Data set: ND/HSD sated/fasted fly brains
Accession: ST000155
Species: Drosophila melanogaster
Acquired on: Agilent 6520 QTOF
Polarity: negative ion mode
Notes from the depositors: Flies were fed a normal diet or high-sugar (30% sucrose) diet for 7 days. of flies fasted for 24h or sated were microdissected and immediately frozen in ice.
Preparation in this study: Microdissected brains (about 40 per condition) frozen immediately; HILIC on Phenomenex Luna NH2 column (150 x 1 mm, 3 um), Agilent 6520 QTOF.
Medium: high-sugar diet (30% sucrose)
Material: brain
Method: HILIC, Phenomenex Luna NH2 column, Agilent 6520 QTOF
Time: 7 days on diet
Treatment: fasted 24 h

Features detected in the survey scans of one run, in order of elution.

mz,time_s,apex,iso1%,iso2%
281.035,201,9.0e2,-,-
285.044,201,7.8e2,-,-
494.360,202,1.6e3,-,-
210.916,202,1.3e3,-,-
270.880,202,9.8e2,-,-
233.046,202,7.9e2,-,-
508.339,202,7.1e2,-,-
812.570,203,1.1e3,-,-
176.982,203,9.9e2,-,-
506.329,203,9.3e2,-,-
114.926,203,7.5e2,-,-
336.898,203,7.5e2,-,-
506.321,204,1.2e3,-,-
814.589,204,1.2e3,52,-
247.044,204,1.1e3,-,-
258.919,204,8.9e2,-,-
615.531,205,9.7e2,-,-
735.650,205,7.3e2,-,-
721.628,205,6.9e2,-,-
816.568,205,6.6e2,-,-
489.281,207,9.2e2,-,-
707.617,208,9.3e2,-,-
836.429,208,8.7e2,77,-
280.259,209,2.1e3,-,-
502.290,209,1.4e3,-,-
761.553,209,6.8e2,-,-
516.249,210,1.3e3,34,-
489.288,210,8.6e2,-,-
814.575,210,7.6e2,-,-
536.250,211,1.6e3,32,45
957.592,211,9.9e2,55,41
156.949,211,9.3e2,-,-
693.600,211,7.7e2,-,-
518.263,211,7.0e2,-,-
760.548,212,1.4e3,-,-
560.296,212,9.2e2,-,-
578.258,212,9.1e2,-,-
679.584,212,7.0e2,68,-
804.402,213,1.9e3,46,-
767.521,213,1.2e3,-,-
247.047,213,9.9e2,-,-
576.254,213,8.7e2,-,-
621.578,213,6.4e2,-,-
794.503,214,1.6e3,61,-
746.510,214,1.4e3,-,-
955.576,214,1.3e3,46,-
558.277,214,8.3e2,-,-
134.973,214,7.7e2,-,-
121.029,214,7.0e2,-,-
929.561,214,6.7e2,-,-
212.074,214,6.5e2,-,-
256.237,214,6.5e2,-,-
514.235,215,1.3e3,-,-
285.049,215,6.9e2,-,-
464.281,216,1.3e3,-,-
534.239,216,1.3e3,35,-
552.229,216,1.1e3,-,-
235.181,216,1.0e3,-,-
256.234,216,7.7e2,-,-
120.037,216,7.1e2,-,-
592.213,216,6.6e2,-,-
277.218,217,1.8e3,-,-
196.037,217,1.3e3,-,-
627.556,217,1.0e3,44,-
953.565,217,7.7e2,75,-
356.133,218,2.1e3,-,-
768.537,218,1.4e3,-,-
550.219,218,9.5e2,-,-
600.519,218,7.3e2,-,-
756.572,219,1.2e3,-,-
392.110,219,1.1e3,-,-
488.217,219,1.0e3,-,-
782.535,219,7.8e2,-,-
496.242,219,7.0e2,-,-
754.562,219,6.9e2,-,-
545.471,220,8.1e2,-,-
732.588,221,1.9e3,48,-
473.279,221,1.6e3,-,-
208.933,221,1.0e3,-,-
194.083,221,6.8e2,-,-
217.030,222,1.4e3,-,-
508.221,222,7.7e2,-,-
409.265,223,2.1e3,-,-
336.229,223,1.5e3,-,-
277.215,223,1.2e3,-,-
820.396,223,7.1e2,76,-
356.135,224,2.0e3,-,-
497.308,224,8.4e2,-,-
254.220,224,7.0e2,-,-
507.513,225,7.5e2,-,-
352.858,225,6.5e2,-,-
704.559,226,2.1e3,53,-
783.530,227,7.5e2,-,-
396.250,228,1.8e3,-,-
653.301,228,1.6e3,46,-
842.428,228,1.2e3,-,-
466.466,228,8.8e2,-,-
227.202,228,7.6e2,-,-
424.245,229,2.1e3,-,-
729.351,229,1.3e3,50,-
585.242,229,7.5e2,-,-
158.121,229,6.7e2,-,-
150.933,230,8.9e2,-,-
477.463,230,8.8e2,-,-
737.497,230,6.5e2,-,-
527.324,231,1.8e3,38,-
242.077,231,1.6e3,-,-
571.351,231,1.4e3,33,-
737.230,231,8.2e2,-,-
156.947,232,1.1e3,-,-
569.266,232,1.1e3,-,-
514.312,232,1.0e3,-,-
477.467,232,8.9e2,-,-
453.456,232,8.9e2,-,-
800.537,232,8.2e2,48,-
493.463,233,1.4e3,-,-
843.437,233,6.7e2,-,-
475.355,234,1.0e3,-,-
971.569,234,9.0e2,70,-
601.361,235,1.1e3,38,-
484.301,235,8.1e2,-,-
620.335,235,6.3e2,-,-
557.335,237,2.0e3,30,-
177.040,237,7.0e2,-,-
645.388,237,6.6e2,-,-
256.237,237,6.6e2,-,-
174.955,238,1.5e3,-,-
718.518,239,1.5e3,-,-
573.333,239,1.2e3,-,-
336.898,239,9.5e2,-,-
233.047,239,7.2e2,-,-
368.974,240,1.2e3,-,-
459.395,240,8.1e2,-,-
424.242,240,7.7e2,-,-
657.495,240,7.4e2,-,-
120.038,240,6.7e2,-,-
464.268,241,1.4e3,-,-
500.289,241,8.4e2,-,-
793.500,241,7.2e2,-,-
421.404,242,2.0e3,45,-
467.144,242,1.7e3,32,-
411.389,242,1.5e3,40,-
481.426,242,7.8e2,-,-
573.330,243,1.3e3,-,-
335.221,243,8.4e2,-,-
475.364,243,7.7e2,-,-
411.385,244,1.5e3,40,-
210.917,244,1.2e3,-,-
587.346,244,9.3e2,-,-
443.252,244,7.8e2,-,-
413.243,244,6.8e2,-,-
410.407,245,1.8e3,-,-
466.434,245,1.3e3,-,-
227.202,245,7.0e2,-,-
529.306,246,2.2e3,-,-
543.316,247,1.4e3,-,-
281.161,247,9.2e2,-,-
205.158,247,8.6e2,-,-
442.254,248,1.8e3,-,-
115.076,248,1.1e3,-,-
452.445,248,9.6e2,-,-
433.357,248,6.4e2,-,-
397.387,249,2.0e3,-,-
399.226,249,1.2e3,-,-
419.389,249,9.1e2,-,-
513.163,249,7.5e2,-,-
689.541,250,8.9e2,-,-
617.359,250,7.6e2,-,-
465.308,251,9.8e2,-,-
199.170,251,7.5e2,-,-
383.356,252,2.1e3,31,-
880.021,252,1.6e3,-,-
431.366,252,1.1e3,-,-
713.494,252,8.1e2,-,-
453.398,252,7.7e2,-,-
441.113,252,7.0e2,-,-
517.089,253,9.2e2,-,-
285.045,253,8.3e2,-,-
744.540,254,2.1e3,-,-
440.116,255,1.3e3,-,-
113.022,255,8.6e2,-,-
439.386,255,7.3e2,-,-
547.421,255,7.3e2,-,-
474.256,255,7.0e2,-,-
441.109,256,9.6e2,-,-
403.334,258,1.3e3,-,-
366.341,258,7.1e2,-,-
121.030,259,1.1e3,-,-
501.150,259,7.9e2,-,-
141.018,260,1.2e3,-,-
89.024,260,8.2e2,-,-
258.920,261,1.5e3,-,-
463.346,261,1.4e3,-,-
208.068,261,1.2e3,-,-
425.362,261,8.2e2,-,-
361.005,261,8.1e2,-,-
251.139,261,7.0e2,-,-
192.903,262,8.4e2,-,-
478.169,263,1.0e3,-,-
193.053,264,1.2e3,-,-
